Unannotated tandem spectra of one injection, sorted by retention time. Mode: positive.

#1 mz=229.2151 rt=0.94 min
96.1223 (68)
113.9437 (46)
116.0680 (100)
120.0201 (46)
153.1214 (62)
167.1490 (51)
183.1003 (55)
183.1108 (53)
184.1144 (73)
185.9879 (47)
191.1863 (60)
195.1418 (95)
211.1692 (54)
213.9228 (58)

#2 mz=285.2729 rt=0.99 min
110.9256 (33)
123.1185 (38)
125.0963 (36)
168.1436 (28)
201.1876 (39)
213.1578 (42)
219.2122 (39)
225.1035 (39)
243.2336 (27)
248.2410 (33)
257.2480 (100)
263.0784 (40)
267.0022 (38)
283.1452 (38)

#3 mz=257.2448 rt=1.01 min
113.0638 (32)
117.0946 (28)
125.0941 (23)
139.1123 (24)
140.1535 (25)
181.8180 (36)
209.1725 (23)
213.9752 (24)
229.2142 (28)
232.0300 (29)
238.2312 (29)
239.0552 (23)
255.0828 (34)
257.2429 (100)

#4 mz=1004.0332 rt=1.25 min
135.0526 (33)
478.5202 (34)
539.5251 (48)
587.8729 (32)
610.7424 (46)
646.0065 (34)
694.9670 (43)
744.8301 (30)
776.4508 (30)
921.5029 (37)
943.9869 (100)
944.9529 (56)
948.8725 (35)
950.4733 (35)

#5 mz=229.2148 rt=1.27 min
97.9141 (41)
100.9665 (31)
108.9145 (6)
110.9050 (55)
116.0696 (48)
145.9352 (49)
183.1068 (100)
183.9741 (27)
186.9556 (33)
199.0200 (47)
199.0621 (27)
210.0515 (34)
211.1057 (34)
226.9948 (47)

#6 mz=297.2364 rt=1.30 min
136.0792 (43)
167.0668 (41)
221.0284 (45)
228.1177 (41)
230.2147 (41)
239.2431 (22)
257.2504 (100)
272.9180 (34)
277.1177 (42)
281.2131 (38)
295.1387 (46)

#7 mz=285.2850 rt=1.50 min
121.1062 (53)
128.1105 (31)
131.9756 (58)
197.1124 (52)
219.2065 (40)
225.2201 (41)
237.0102 (44)
237.2462 (57)
241.2296 (45)
242.0712 (38)
244.2343 (57)
257.2449 (100)
265.2200 (30)
283.2660 (36)

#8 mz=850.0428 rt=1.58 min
248.9188 (46)
319.3835 (41)
355.9084 (39)
372.9514 (37)
431.9264 (48)
521.1460 (37)
554.0115 (39)
569.6069 (47)
656.0300 (59)
675.9818 (68)
720.5925 (41)
754.1628 (38)
762.9003 (38)
808.0025 (100)

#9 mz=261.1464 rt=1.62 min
132.1041 (45)
133.1052 (20)
148.9245 (22)
157.1025 (24)
164.9102 (28)
198.1124 (33)
219.9379 (21)
235.0625 (23)
242.9514 (22)
243.0507 (26)
244.1154 (31)
256.1138 (34)
259.2480 (26)
261.1447 (100)

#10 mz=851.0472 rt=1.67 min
111.9744 (40)
320.9221 (46)
357.9465 (35)
359.9223 (43)
434.0139 (37)
436.9378 (36)
454.9717 (37)
563.9689 (35)
666.7532 (36)
695.9637 (44)
704.4902 (46)
742.6042 (40)
807.9939 (100)
814.6821 (42)

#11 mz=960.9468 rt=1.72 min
137.0956 (100)
184.0497 (65)
473.9941 (98)
491.8996 (67)
535.8512 (59)
550.9944 (69)
554.8741 (65)
601.0519 (65)
855.5203 (70)
913.1536 (70)
924.8101 (59)
925.0945 (78)
930.4960 (65)
957.9697 (89)

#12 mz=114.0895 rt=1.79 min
113.1041 (16)
114.0501 (22)
114.0911 (100)

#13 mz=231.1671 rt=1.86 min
98.9211 (49)
116.0687 (47)
118.0886 (63)
133.9401 (57)
162.0196 (57)
182.2155 (52)
189.0924 (61)
199.9307 (44)
211.1259 (48)
213.1435 (51)
214.1096 (45)
229.1133 (54)
229.2184 (68)
231.1699 (100)

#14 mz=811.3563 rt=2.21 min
171.0726 (36)
211.1191 (65)
258.1020 (31)
258.1372 (31)
326.1487 (31)
515.4010 (30)
624.1540 (33)
727.5388 (33)
736.6342 (37)
763.2085 (36)
808.1116 (39)
808.3549 (39)
808.4115 (31)
811.3578 (100)

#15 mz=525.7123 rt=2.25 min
192.0513 (71)
241.1368 (70)
248.1031 (73)
249.0696 (65)
259.1165 (63)
283.1419 (75)
286.1573 (84)
407.1198 (65)
438.8576 (100)
455.8592 (92)
463.7287 (68)
503.6887 (81)
522.7647 (75)
523.8392 (89)

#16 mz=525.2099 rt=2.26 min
160.9775 (20)
278.1275 (20)
408.1566 (22)
409.1786 (22)
410.1494 (26)
440.6859 (22)
472.6820 (25)
476.6539 (22)
479.9838 (24)
490.1927 (23)
514.2088 (25)
517.6173 (27)
523.2444 (26)
525.2112 (100)

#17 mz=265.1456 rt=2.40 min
104.0576 (44)
105.0670 (35)
116.0687 (45)
120.0780 (85)
135.0619 (43)
138.9850 (42)
149.9854 (46)
152.0300 (60)
215.1356 (100)
218.0912 (56)
222.1068 (44)
246.1228 (43)
263.1013 (49)
263.1271 (31)

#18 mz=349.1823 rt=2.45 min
149.1018 (24)
199.0199 (24)
206.0868 (29)
252.1700 (21)
258.1307 (28)
259.1165 (23)
264.3293 (27)
297.1352 (25)
302.8159 (37)
304.1577 (28)
307.2164 (30)
321.1716 (36)
329.1567 (27)
349.1845 (100)

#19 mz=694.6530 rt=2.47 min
110.0661 (64)
255.0987 (79)
278.1540 (69)
322.0925 (72)
458.2548 (68)
517.1645 (57)
635.6172 (53)
657.9788 (56)
658.2851 (88)
663.2989 (79)
663.5860 (60)
691.1519 (100)
691.3298 (65)
692.8325 (76)

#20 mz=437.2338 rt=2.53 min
223.1075 (35)
300.0483 (31)
301.0420 (32)
303.0829 (46)
305.0993 (39)
310.1539 (29)
313.1615 (35)
321.2325 (30)
340.1263 (31)
372.1948 (35)
398.2658 (34)
424.4562 (59)
429.6838 (43)
437.2343 (100)

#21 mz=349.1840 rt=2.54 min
116.1103 (7)
132.1037 (8)
147.0505 (9)
153.0550 (8)
186.0830 (7)
204.9085 (7)
212.0900 (7)
232.1058 (7)
236.0093 (8)
293.9703 (7)
311.1184 (7)
328.6912 (9)
345.7357 (9)
349.1830 (100)

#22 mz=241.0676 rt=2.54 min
133.1029 (35)
141.0858 (41)
141.9737 (34)
170.0641 (40)
181.0502 (43)
197.1367 (43)
201.1877 (34)
211.0565 (43)
218.1528 (40)
221.0816 (42)
239.0029 (43)
239.0829 (40)
239.1247 (55)
241.0689 (100)

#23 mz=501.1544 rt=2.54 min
120.0812 (16)
127.0046 (17)
129.1104 (30)
153.0500 (14)
241.0719 (14)
282.1081 (16)
283.1457 (16)
296.1686 (18)
372.0680 (19)
446.7480 (24)
447.4719 (20)
485.2699 (17)
498.2542 (17)
501.1558 (100)

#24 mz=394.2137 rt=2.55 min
136.0536 (88)
136.0721 (100)
139.0718 (77)
152.0594 (68)
165.0559 (68)
195.0890 (79)
213.1579 (61)
214.1616 (86)
244.0912 (65)
246.1290 (95)
333.1843 (63)
349.1933 (74)
371.1817 (68)
392.3065 (70)

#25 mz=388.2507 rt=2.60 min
144.0587 (37)
144.8984 (40)
149.0250 (39)
230.1452 (42)
246.0541 (37)
284.1845 (36)
297.1010 (53)
301.0938 (34)
331.2545 (37)
367.9640 (46)
371.2250 (100)
385.2586 (41)
385.7705 (38)
386.2163 (53)

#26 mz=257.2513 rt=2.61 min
111.0874 (66)
121.0975 (67)
143.9966 (66)
149.1335 (87)
170.9035 (51)
173.1563 (80)
176.9296 (84)
209.1266 (64)
215.0597 (69)
215.1939 (34)
230.2478 (38)
237.2217 (51)
255.0988 (100)

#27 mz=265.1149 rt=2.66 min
98.9745 (36)
109.8636 (34)
116.0674 (41)
126.8745 (31)
132.0739 (33)
152.0346 (43)
163.0319 (30)
187.1541 (42)
203.0636 (30)
203.1260 (30)
207.0622 (36)
226.9287 (39)
262.9720 (36)
265.1159 (100)

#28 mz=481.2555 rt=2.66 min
181.0459 (19)
198.0607 (19)
259.1068 (19)
276.1660 (28)
283.1586 (16)
296.0315 (17)
315.1154 (18)
337.6602 (17)
425.1409 (17)
428.8422 (21)
451.9793 (23)
475.2469 (17)
478.7112 (23)
481.2600 (100)

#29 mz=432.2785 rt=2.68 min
75.9552 (42)
102.0554 (36)
112.0840 (34)
115.0406 (33)
119.1301 (45)
124.0391 (36)
201.1230 (33)
243.1253 (45)
267.0904 (45)
272.1689 (35)
415.2487 (100)
416.2690 (35)
429.2591 (36)
430.2246 (40)

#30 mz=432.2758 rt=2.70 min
123.1099 (35)
133.0847 (40)
187.0727 (44)
213.1697 (42)
219.8613 (34)
243.1532 (40)
283.1489 (34)
363.2189 (34)
375.1227 (43)
375.6857 (41)
393.1903 (37)
403.4461 (42)
410.2102 (47)
415.2541 (100)

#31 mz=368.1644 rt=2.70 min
118.0637 (57)
121.1107 (74)
133.0855 (53)
175.0946 (57)
228.1328 (61)
267.1425 (60)
290.1374 (53)
299.1803 (60)
307.1130 (58)
336.3928 (69)
341.2212 (64)
351.1186 (57)
352.1304 (100)
366.2064 (65)

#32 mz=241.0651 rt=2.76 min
76.9226 (19)
107.0820 (18)
115.0811 (18)
158.9864 (17)
159.0625 (18)
163.0676 (18)
181.0440 (23)
189.0815 (21)
189.1280 (17)
201.1455 (20)
216.0591 (17)
223.1640 (18)
239.1419 (18)
241.0691 (100)

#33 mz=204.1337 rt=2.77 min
132.1014 (40)
136.9396 (28)
143.9943 (26)
158.1173 (100)
180.0198 (20)

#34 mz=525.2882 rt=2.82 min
128.8845 (20)
186.8087 (21)
225.2203 (22)
261.1423 (19)
262.0790 (19)
397.0594 (19)
418.7312 (21)
424.1858 (19)
434.2382 (19)
467.2073 (20)
492.2178 (25)
513.2394 (26)
517.9937 (24)
525.2830 (100)

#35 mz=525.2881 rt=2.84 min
120.0834 (19)
120.9136 (19)
195.8321 (23)
220.0738 (21)
225.0739 (17)
267.1522 (19)
269.1271 (19)
300.8833 (24)
363.0823 (19)
404.7143 (20)
429.1808 (18)
441.4595 (17)
459.2655 (20)
525.2910 (100)

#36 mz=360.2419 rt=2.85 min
109.0620 (67)
121.0603 (70)
155.1127 (67)
163.0778 (70)
215.0538 (67)
229.1116 (100)
240.1151 (67)
257.0289 (74)
275.1254 (83)
301.0974 (70)
301.1491 (70)
308.1488 (74)
313.2179 (69)
329.6736 (83)

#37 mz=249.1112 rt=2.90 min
116.0697 (36)
138.8210 (25)
141.9905 (34)
144.0637 (43)
148.0540 (24)
170.0124 (23)
170.0695 (25)
175.0841 (38)
187.0864 (31)
201.0525 (29)
205.0883 (27)
221.1115 (38)
247.1702 (26)
249.1122 (100)

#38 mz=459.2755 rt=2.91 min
133.0847 (100)
199.1718 (38)
237.0473 (51)
248.0283 (36)
283.1692 (41)
289.1857 (48)
312.1623 (38)
315.1938 (42)
327.2103 (43)
353.2182 (43)
406.6829 (45)
408.2457 (44)
409.7309 (37)
446.2020 (55)

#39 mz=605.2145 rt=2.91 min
181.0489 (30)
242.1489 (32)
263.1144 (30)
325.1794 (28)
366.1913 (36)
377.1996 (31)
385.1848 (29)
390.1733 (30)
512.2707 (30)
564.2151 (36)
571.2906 (35)
602.3318 (30)
603.2081 (28)
605.2206 (100)

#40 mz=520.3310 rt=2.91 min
121.0823 (63)
159.1020 (53)
219.0977 (56)
403.2265 (58)
431.6957 (54)
456.7571 (54)
484.7315 (81)
489.4701 (56)
495.0570 (52)
498.9660 (50)
503.3080 (68)
512.2797 (49)
517.9305 (50)
520.3233 (100)

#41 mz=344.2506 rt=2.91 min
158.9689 (34)
160.8111 (39)
181.0522 (50)
182.0492 (36)
182.9984 (32)
185.1678 (77)
186.1677 (37)
193.0984 (35)
213.1582 (100)
215.1329 (34)
225.0800 (32)
229.1569 (32)
299.1185 (31)
342.2294 (54)

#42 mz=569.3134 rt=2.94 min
186.1403 (43)
237.1056 (36)
267.1199 (46)
339.1914 (43)
415.1877 (38)
472.0513 (36)
475.4518 (55)
488.0280 (44)
540.0388 (36)
557.7666 (48)
558.9988 (40)
566.8176 (38)
567.2917 (42)
569.3160 (100)

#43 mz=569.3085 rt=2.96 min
257.1152 (42)
261.0426 (41)
267.1490 (35)
400.2346 (42)
429.7212 (38)
514.2499 (52)
518.2384 (36)
547.8134 (57)
559.2667 (35)
565.3643 (42)
566.0696 (43)
566.2924 (42)
567.2920 (48)
569.3130 (100)

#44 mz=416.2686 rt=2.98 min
130.0779 (90)
186.1628 (83)
188.1057 (83)
190.0625 (71)
217.0929 (88)
307.1119 (100)
310.6973 (81)
315.0485 (83)
316.1800 (97)
325.2472 (71)
343.2325 (68)
387.1086 (93)
413.2581 (95)
414.4129 (75)

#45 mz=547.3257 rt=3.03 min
164.9207 (24)
177.1108 (51)
267.1604 (23)
315.1585 (23)
382.0158 (27)
452.7507 (28)
468.7232 (26)
504.5119 (34)
507.5967 (30)
519.5081 (23)
526.9924 (27)
527.5044 (58)
544.7657 (42)
547.3308 (100)

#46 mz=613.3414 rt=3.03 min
207.0626 (56)
252.8820 (49)
370.1937 (44)
431.1377 (68)
533.9193 (45)
541.0383 (72)
568.0178 (73)
576.0386 (52)
602.7667 (75)
607.9917 (54)
609.3567 (60)
610.8063 (72)
611.8354 (73)
613.3436 (100)

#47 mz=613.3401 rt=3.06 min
120.0834 (26)
161.0938 (18)
253.9432 (18)
303.0899 (20)
456.1105 (18)
535.2897 (25)
585.8191 (19)
595.6727 (18)
601.8040 (21)
608.7128 (20)
609.8918 (21)
610.0737 (22)
611.5641 (20)
613.3397 (100)

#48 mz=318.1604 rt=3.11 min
97.0810 (17)
116.0076 (15)
123.0393 (16)
133.0916 (17)
135.1059 (19)
149.0559 (17)
227.0760 (23)
241.0785 (18)
242.9207 (24)
246.1231 (17)
270.8868 (13)
275.0728 (14)
281.1466 (13)
318.1641 (100)

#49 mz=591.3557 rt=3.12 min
221.1374 (40)
246.0199 (19)
277.1528 (26)
306.1884 (24)
307.1399 (24)
343.1577 (25)
360.2171 (32)
411.0248 (21)
443.1882 (21)
460.5246 (23)
565.2789 (35)
568.5344 (20)
589.6259 (21)
591.3562 (100)

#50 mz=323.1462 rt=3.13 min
111.0833 (65)
133.0066 (53)
136.0815 (75)
179.1098 (97)
195.0975 (73)
267.2679 (68)
271.7619 (67)
285.2728 (53)
296.8542 (75)
299.0529 (100)
304.1059 (57)
305.1659 (53)
321.1182 (58)
321.2361 (78)

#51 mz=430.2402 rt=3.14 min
110.0744 (14)
115.0511 (14)
120.1073 (21)
123.1120 (24)
216.1230 (43)
217.1229 (12)
219.0915 (14)
268.1548 (16)
279.7031 (14)
331.2037 (12)
382.4237 (17)
417.8557 (12)
428.1708 (12)
430.2430 (100)

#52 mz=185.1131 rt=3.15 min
111.0434 (27)
129.8419 (24)
141.9618 (27)
145.9568 (27)
151.0719 (43)
160.0320 (27)
163.1158 (28)
183.1031 (20)
185.1138 (100)

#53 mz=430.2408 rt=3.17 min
94.0593 (17)
99.0438 (18)
102.0674 (20)
102.0885 (35)
122.0983 (19)
159.0591 (19)
217.1193 (20)
219.1181 (24)
298.2067 (18)
357.1976 (22)
373.9092 (19)
427.2187 (22)
428.2121 (18)
430.2442 (100)

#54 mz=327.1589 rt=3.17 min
137.0630 (42)
146.9757 (40)
176.1046 (37)
209.0661 (40)
237.1083 (37)
257.1436 (36)
262.1143 (46)
282.0914 (44)
289.0737 (38)
310.1363 (42)
314.0707 (41)
325.0892 (37)
325.1657 (100)
325.1920 (46)

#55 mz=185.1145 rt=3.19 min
103.9236 (3)
116.9440 (13)
128.9364 (14)
141.9572 (9)
145.1046 (20)
156.1434 (16)
159.9729 (15)
162.0070 (11)
163.1006 (8)
163.9431 (15)
183.0966 (16)
185.1149 (100)

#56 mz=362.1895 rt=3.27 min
136.0792 (26)
188.1031 (35)
210.1180 (24)
244.1225 (22)
299.1803 (21)
300.1415 (27)
303.2320 (21)
304.1962 (21)
343.1429 (28)
347.2326 (23)
352.2536 (32)
360.2253 (21)
360.3192 (23)
362.1935 (100)

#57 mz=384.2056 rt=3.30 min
167.0668 (31)
197.1153 (33)
201.0383 (33)
205.0796 (32)
205.1325 (39)
210.1151 (35)
261.1840 (30)
285.1316 (41)
332.1608 (28)
335.0981 (36)
359.7300 (29)
381.7004 (37)
382.1905 (28)
384.2074 (100)

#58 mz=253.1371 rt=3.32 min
97.0966 (28)
109.0994 (27)
121.0997 (28)
124.0457 (28)
125.0964 (26)
147.1206 (27)
154.1502 (32)
161.0559 (24)
198.0385 (23)
199.0986 (31)
219.2095 (25)
233.0742 (25)
251.1534 (52)
253.1403 (100)

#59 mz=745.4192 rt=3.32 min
139.0390 (22)
264.1288 (22)
292.1238 (20)
327.1919 (22)
349.3347 (20)
391.0816 (28)
486.6829 (20)
592.1414 (25)
646.8209 (26)
674.8877 (26)
741.6990 (29)
742.8973 (27)
743.2988 (24)
745.4229 (100)

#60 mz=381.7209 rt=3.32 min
184.1509 (71)
188.1003 (69)
211.0883 (81)
233.1228 (79)
238.0225 (100)
243.1562 (69)
249.0792 (86)
262.2690 (76)
342.1518 (69)
353.0795 (89)
362.2294 (71)
369.1600 (73)
373.2127 (69)
380.1600 (69)

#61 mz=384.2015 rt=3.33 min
133.0868 (13)
152.9984 (13)
156.1408 (14)
188.1084 (15)
197.0873 (12)
201.0776 (14)
205.1326 (25)
242.1423 (12)
249.9090 (15)
270.9159 (14)
358.0256 (12)
381.6867 (12)
382.1981 (12)
384.2024 (100)

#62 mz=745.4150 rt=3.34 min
233.0710 (43)
235.1190 (50)
444.2318 (47)
622.7724 (39)
658.6633 (44)
692.3351 (56)
733.8116 (38)
739.3157 (39)
741.8505 (43)
742.8754 (37)
743.0978 (52)
743.4288 (39)
743.5374 (46)
745.4063 (100)

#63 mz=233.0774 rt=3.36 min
159.0716 (32)
193.9232 (24)
195.0695 (47)
199.1266 (38)
206.1297 (23)
213.1085 (51)
231.0821 (40)
231.2394 (41)
233.0789 (100)

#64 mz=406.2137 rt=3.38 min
102.0634 (16)
139.0789 (12)
155.0733 (11)
187.1134 (13)
188.0920 (12)
200.7617 (12)
210.1150 (16)
319.2272 (14)
320.1418 (12)
395.2331 (12)
398.7107 (15)
403.7138 (13)
404.1298 (14)
406.2191 (100)

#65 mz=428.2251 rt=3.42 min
141.0174 (13)
213.1611 (13)
217.0785 (15)
265.1684 (13)
294.1549 (14)
297.1527 (14)
298.1623 (13)
337.2001 (13)
371.1514 (15)
373.2440 (15)
399.2031 (14)
417.2359 (26)
417.7422 (28)
428.2287 (100)

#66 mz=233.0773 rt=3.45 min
104.9569 (19)
153.1043 (13)
159.0667 (16)
169.0690 (20)
194.0009 (28)
197.1153 (33)
212.0842 (27)
215.0626 (12)
231.1033 (16)
233.0782 (100)

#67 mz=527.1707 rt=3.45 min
125.0608 (28)
154.0559 (44)
169.0897 (28)
181.0511 (100)
199.0629 (44)
251.0872 (29)
275.0904 (35)
325.0950 (34)
343.1150 (39)
413.2450 (30)
517.7760 (37)
519.5346 (33)
524.2405 (29)
525.5354 (28)

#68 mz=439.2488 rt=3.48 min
199.1266 (63)
227.1718 (43)
232.1296 (100)
235.1540 (44)
244.1565 (44)
254.1397 (37)
288.1439 (56)
295.2035 (36)
382.2331 (44)
394.8572 (57)
428.2533 (35)
436.2432 (36)
437.2208 (36)
437.5164 (35)

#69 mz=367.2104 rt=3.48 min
205.1280 (43)
291.1619 (40)
306.1883 (51)
310.1818 (40)
311.2694 (56)
319.1490 (51)
341.2136 (45)
349.1004 (57)
349.2083 (40)
364.8553 (69)
365.1208 (42)
365.1279 (35)
365.1523 (37)
365.1976 (100)

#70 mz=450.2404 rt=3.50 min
129.1014 (29)
167.0384 (29)
233.0833 (25)
240.0873 (25)
249.0794 (25)
249.1074 (24)
265.1552 (24)
273.0988 (34)
275.1847 (25)
319.1846 (39)
373.2399 (37)
445.1930 (41)
447.1773 (31)
450.2414 (100)

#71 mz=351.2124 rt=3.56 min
169.0921 (13)
191.0211 (14)
205.1336 (15)
217.1515 (16)
238.1390 (18)
250.0851 (13)
260.0817 (15)
278.0909 (15)
287.0703 (13)
299.8757 (14)
333.2073 (15)
349.1645 (26)
349.2026 (15)
351.2127 (100)

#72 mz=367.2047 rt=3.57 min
91.0513 (52)
175.0812 (41)
176.9401 (36)
216.2666 (47)
251.1175 (48)
252.1320 (38)
256.8787 (42)
281.1527 (42)
307.1640 (37)
320.1594 (50)
321.1252 (40)
365.1910 (85)
365.2505 (37)
367.2059 (100)

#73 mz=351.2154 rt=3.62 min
166.8995 (24)
174.0426 (25)
187.9501 (24)
256.9905 (30)
260.1364 (27)
289.1989 (26)
303.1867 (28)
309.1556 (28)
311.7752 (24)
331.1675 (36)
345.8393 (35)
349.1662 (33)
349.2565 (33)
351.2189 (100)

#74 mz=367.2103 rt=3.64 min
170.9036 (22)
173.1223 (20)
193.0900 (20)
211.1579 (27)
257.1848 (21)
275.9051 (21)
300.8937 (20)
306.8854 (21)
317.1081 (28)
331.1967 (25)
347.1511 (24)
365.1270 (32)
365.1898 (36)
367.2116 (100)

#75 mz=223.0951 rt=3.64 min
81.9690 (29)
182.9902 (38)
223.0923 (100)

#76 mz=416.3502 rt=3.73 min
173.1405 (17)
205.1080 (23)
214.9079 (18)
232.1786 (17)
238.9167 (20)
243.9392 (17)
264.0576 (19)
297.2450 (19)
328.6731 (21)
355.1955 (21)
361.2072 (19)
391.1995 (24)
401.1504 (19)
416.3560 (100)

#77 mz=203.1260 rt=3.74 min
102.0151 (100)
111.0413 (98)
119.0887 (92)
133.9907 (83)
142.9357 (70)
143.9918 (85)
146.0795 (96)
157.1172 (74)
163.1158 (77)
165.0278 (81)
178.1193 (51)
188.9801 (74)
192.0403 (94)

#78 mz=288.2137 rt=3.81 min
132.9066 (4)
132.9973 (39)
156.0538 (10)
202.1911 (34)
230.1240 (10)
245.0560 (31)
284.0905 (27)
288.2157 (100)

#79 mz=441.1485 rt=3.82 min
159.1271 (18)
173.0517 (17)
175.0894 (14)
193.1233 (17)
230.1243 (17)
263.1338 (16)
318.9183 (17)
375.1344 (15)
401.1430 (16)
430.0226 (14)
438.2498 (34)
439.1978 (29)
439.2771 (26)
441.1521 (100)

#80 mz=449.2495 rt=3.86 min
131.0856 (93)
236.0954 (68)
238.8988 (71)
251.1227 (70)
276.9742 (59)
281.2168 (70)
289.1588 (62)
293.2118 (82)
294.1006 (98)
338.9166 (75)
368.1288 (80)
395.1862 (73)
397.1789 (71)
447.2624 (100)

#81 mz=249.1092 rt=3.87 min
105.1039 (11)
115.9583 (26)
139.9866 (29)
170.0592 (29)
205.1255 (29)
206.1301 (20)
207.0541 (12)
207.9715 (25)
229.0358 (18)
231.1097 (36)
241.9787 (23)
247.1328 (27)
247.2016 (24)
249.1075 (100)

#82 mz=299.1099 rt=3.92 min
159.0667 (9)
184.0714 (9)
186.0831 (9)
190.1669 (12)
199.0650 (9)
235.2030 (14)
239.2472 (12)
257.0130 (12)
257.2477 (10)
276.0836 (12)
289.2702 (12)
297.1406 (13)
297.2508 (10)
299.1092 (100)

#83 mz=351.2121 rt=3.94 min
124.9161 (26)
135.0780 (22)
137.0490 (21)
138.8630 (17)
212.1364 (27)
235.9329 (18)
240.1304 (23)
249.1231 (26)
277.2189 (16)
284.1309 (21)
295.2241 (20)
312.7424 (16)
349.1965 (29)
351.2163 (100)

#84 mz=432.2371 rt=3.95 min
110.1077 (42)
119.0475 (37)
125.0607 (47)
139.1070 (36)
227.1268 (40)
286.1136 (45)
293.2235 (48)
311.2219 (45)
394.2366 (35)
414.2278 (69)
416.2422 (41)
429.3525 (40)
430.3275 (35)
432.2396 (100)

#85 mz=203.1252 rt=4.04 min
111.0770 (36)
115.9796 (27)
139.0746 (40)
150.1488 (41)
157.1198 (43)
158.0767 (38)
162.0095 (40)
175.0919 (45)
178.1176 (36)
178.9500 (44)
178.9741 (94)
179.1258 (62)
185.1208 (100)
186.1238 (77)

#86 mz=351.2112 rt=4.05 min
119.0844 (76)
193.1425 (82)
241.1030 (46)
260.2135 (56)
269.1728 (88)
293.9807 (100)
303.0760 (32)
303.1730 (70)
335.1929 (74)
337.0355 (72)
338.8173 (64)
339.2423 (92)
349.1656 (56)
349.1967 (70)

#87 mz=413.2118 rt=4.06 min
135.0850 (35)
189.9994 (43)
195.0335 (35)
198.8655 (42)
208.9914 (35)
251.0903 (29)
258.1148 (31)
262.1301 (43)
300.2138 (42)
351.1934 (46)
354.9893 (33)
410.3471 (30)
411.2022 (64)
413.2136 (100)

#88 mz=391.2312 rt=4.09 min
95.0871 (23)
139.9392 (46)
141.0835 (26)
149.0971 (28)
165.0867 (30)
167.0357 (24)
227.1209 (35)
245.1248 (26)
253.0432 (30)
262.1213 (24)
273.0726 (29)
311.2169 (31)
316.1483 (23)
373.2208 (100)

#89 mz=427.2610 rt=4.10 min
158.1293 (25)
191.0681 (35)
209.0404 (28)
226.9530 (32)
227.0879 (31)
281.0563 (28)
311.1221 (28)
332.3604 (25)
353.2367 (22)
355.0833 (25)
385.2471 (30)
424.8583 (27)
425.2539 (23)
427.2656 (100)

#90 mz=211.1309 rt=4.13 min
95.0891 (41)
97.0633 (37)
111.0812 (50)
135.1198 (64)
149.0607 (35)
166.9691 (38)
172.0948 (43)
173.0962 (45)
178.0832 (42)
193.1177 (50)
193.1537 (38)
198.1366 (40)
209.1181 (57)
211.1304 (100)

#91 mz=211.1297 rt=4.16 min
122.9509 (34)
148.9926 (25)
149.1335 (33)
151.0721 (40)
153.0871 (29)
193.1674 (47)
195.1364 (29)
211.1291 (100)

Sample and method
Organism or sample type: Homo sapiens
Mass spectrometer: maXis
Preparation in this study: Skin swabs extracted in 50% ethanol, analysed by LC-MS/MS on a Bruker maXis qTOF.
Material: facial skin swab
Time: day 1
Project: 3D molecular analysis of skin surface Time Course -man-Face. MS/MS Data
